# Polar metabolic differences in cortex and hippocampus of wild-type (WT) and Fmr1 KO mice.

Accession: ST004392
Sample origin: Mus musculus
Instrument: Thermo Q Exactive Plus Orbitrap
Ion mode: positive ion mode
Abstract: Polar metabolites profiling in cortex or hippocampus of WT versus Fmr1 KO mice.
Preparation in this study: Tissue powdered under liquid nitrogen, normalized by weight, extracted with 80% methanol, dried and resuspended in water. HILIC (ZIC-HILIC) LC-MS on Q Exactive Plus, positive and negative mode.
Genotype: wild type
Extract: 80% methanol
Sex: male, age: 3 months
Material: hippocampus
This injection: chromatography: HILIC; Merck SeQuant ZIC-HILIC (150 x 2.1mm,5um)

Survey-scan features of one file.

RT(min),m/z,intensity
8.52,200.201,1.2e5
8.54,876.108,4.9e5
8.54,112.040,2.0e5
8.54,398.032,1.9e5
8.57,167.048,4.3e5
8.57,126.007,2.4e5
8.57,177.039,1.8e5
8.59,148.004,6.4e5
8.59,126.028,5.1e5
8.59,86.057,3.6e5
8.59,291.064,3.0e5
8.59,433.105,2.3e5
8.59,278.125,2.1e5
8.59,163.112,1.7e5
8.61,229.085,5.5e5
8.61,648.118,4.7e5
8.61,604.128,4.5e5
8.61,808.146,3.0e5
8.61,245.059,2.2e5
8.61,354.099,1.9e5
8.61,126.032,1.8e5
8.61,107.049,1.3e5
8.61,162.112,1.2e5
8.64,479.114,6.1e5
8.64,273.075,5.0e5
8.64,308.109,4.4e5
8.64,425.044,3.2e5
8.64,76.022,2.6e5
8.64,398.089,2.0e5
8.66,308.076,4.6e5
8.66,202.071,4.4e5
8.66,104.080,2.3e5
8.66,228.111,1.4e5
8.68,298.096,4.3e5
8.68,104.060,4.1e5
8.68,384.114,3.4e5
8.68,87.036,1.9e5
8.68,271.103,1.8e5
8.68,89.079,1.3e5
8.71,128.071,2.9e5
8.71,615.174,1.8e5
8.73,184.059,5.5e5
8.73,315.142,4.7e5
8.73,210.087,4.3e5
8.73,443.133,2.8e5
8.73,130.086,2.7e5
8.73,97.076,1.6e5
8.73,158.041,1.5e5
8.75,162.022,5.1e5
8.75,116.017,2.3e5
8.75,91.030,1.9e5
8.75,309.129,1.9e5
8.75,77.022,1.6e5
8.78,79.042,6.1e5
8.78,330.073,5.4e5
8.78,266.123,1.7e5
8.80,87.048,4.4e5
8.80,166.063,4.1e5
8.80,148.004,2.7e5
8.80,70.037,2.6e5
8.80,86.051,1.6e5
8.80,147.074,1.1e5
8.82,184.100,6.9e5
8.82,746.215,3.5e5
8.82,427.105,2.5e5
8.82,142.032,2.1e5
8.85,130.045,5.3e5
8.85,491.156,4.1e5
8.85,184.044,4.0e5
8.85,531.136,1.8e5
8.85,141.139,1.8e5
8.87,104.075,6.0e5
8.87,148.074,2.0e5
8.87,735.119,1.5e5
8.87,132.057,1.5e5
8.90,104.107,7.2e5
8.90,689.123,5.2e5
8.90,206.055,5.2e5
8.90,611.102,3.7e5
8.90,148.041,3.5e5
8.90,178.059,3.3e5
8.90,424.195,2.7e5
8.90,264.047,2.0e5
8.90,238.045,1.6e5
8.90,582.060,1.5e5
8.92,85.029,7.2e5
8.92,130.045,5.6e5
8.92,669.840,3.1e5
8.92,148.046,3.1e5
8.92,895.458,2.5e5
8.92,345.105,1.5e5
8.94,70.029,5.1e5
8.94,168.044,3.0e5
8.94,84.047,2.9e5
8.94,399.130,2.6e5
8.94,356.032,1.8e5
8.97,83.061,7.3e5
8.97,187.081,2.5e5
8.97,285.119,2.0e5
8.99,814.328,4.2e5
8.99,98.024,4.0e5
8.99,242.126,3.6e5
8.99,746.633,3.2e5
8.99,76.040,2.6e5
8.99,813.960,1.9e5
8.99,174.076,1.2e5
9.01,148.080,6.1e5
9.01,130.055,5.3e5
9.01,814.235,5.0e5
9.01,706.081,3.3e5
9.01,450.018,2.8e5
9.01,117.038,1.9e5
9.04,116.071,5.1e5
9.04,95.061,4.5e5
9.04,98.060,3.0e5
9.04,755.140,2.8e5
9.04,195.123,2.3e5
9.04,249.054,2.1e5
9.06,224.103,7.6e5
9.06,113.071,6.6e5
9.06,93.045,5.9e5
9.06,618.073,5.7e5
9.06,157.074,4.5e5
9.06,336.140,3.1e5
9.06,70.066,3.1e5
9.06,115.087,3.0e5
9.06,89.043,2.9e5
9.08,194.118,3.0e5
9.08,706.368,3.0e5
9.08,617.697,2.7e5
9.08,156.070,2.7e5
9.08,284.053,2.6e5
9.08,114.055,2.1e5
9.08,472.096,2.0e5
9.08,218.113,2.0e5
9.08,111.056,1.7e5
9.08,129.055,1.3e5
9.11,618.324,2.6e5
9.11,688.893,2.4e5
9.11,264.039,2.2e5
9.11,855.064,2.2e5
9.13,173.021,4.8e5
9.13,688.971,3.1e5
9.13,422.105,3.0e5
9.13,114.111,1.9e5
9.13,188.055,1.9e5
9.13,225.131,1.6e5
9.15,689.201,4.0e5
9.15,746.467,3.0e5
9.15,292.102,2.8e5
9.18,617.948,7.4e5
9.18,618.198,4.6e5
9.18,458.080,4.5e5
9.18,746.382,4.0e5
9.18,245.061,3.2e5
9.18,706.225,3.1e5
9.18,615.154,3.0e5
9.18,378.071,2.6e5
9.18,259.190,1.9e5
9.18,360.060,1.6e5
9.18,200.201,1.5e5
9.18,190.107,1.3e5
9.20,249.063,4.8e5
9.20,617.822,4.6e5
9.20,408.090,4.2e5
9.20,310.113,3.4e5
9.20,271.104,3.3e5
9.20,97.076,2.4e5
9.20,187.001,1.8e5
9.20,96.045,1.6e5
9.23,245.113,5.7e5
9.23,162.112,4.3e5
9.23,270.100,3.3e5
9.23,618.449,2.2e5
9.23,808.492,1.9e5
9.23,168.066,1.9e5
9.23,102.128,1.4e5
9.23,151.087,1.4e5
9.23,287.123,1.2e5
9.25,113.000,5.3e5
9.25,215.103,4.0e5
9.25,120.066,2.5e5
9.25,274.092,2.3e5
9.25,405.009,2.2e5
9.25,776.239,2.1e5
9.25,297.034,2.0e5
9.25,808.412,2.0e5
9.25,808.328,1.9e5
9.27,282.118,2.9e5
9.27,843.257,1.8e5
9.27,347.025,1.8e5
9.27,823.760,1.2e5
9.27,184.181,1.1e5
9.30,185.111,5.4e5
9.30,123.041,2.4e5
9.30,320.110,1.5e5
9.30,330.073,1.3e5
9.30,569.056,8.8e4
9.32,759.131,3.8e5
9.32,146.027,3.3e5
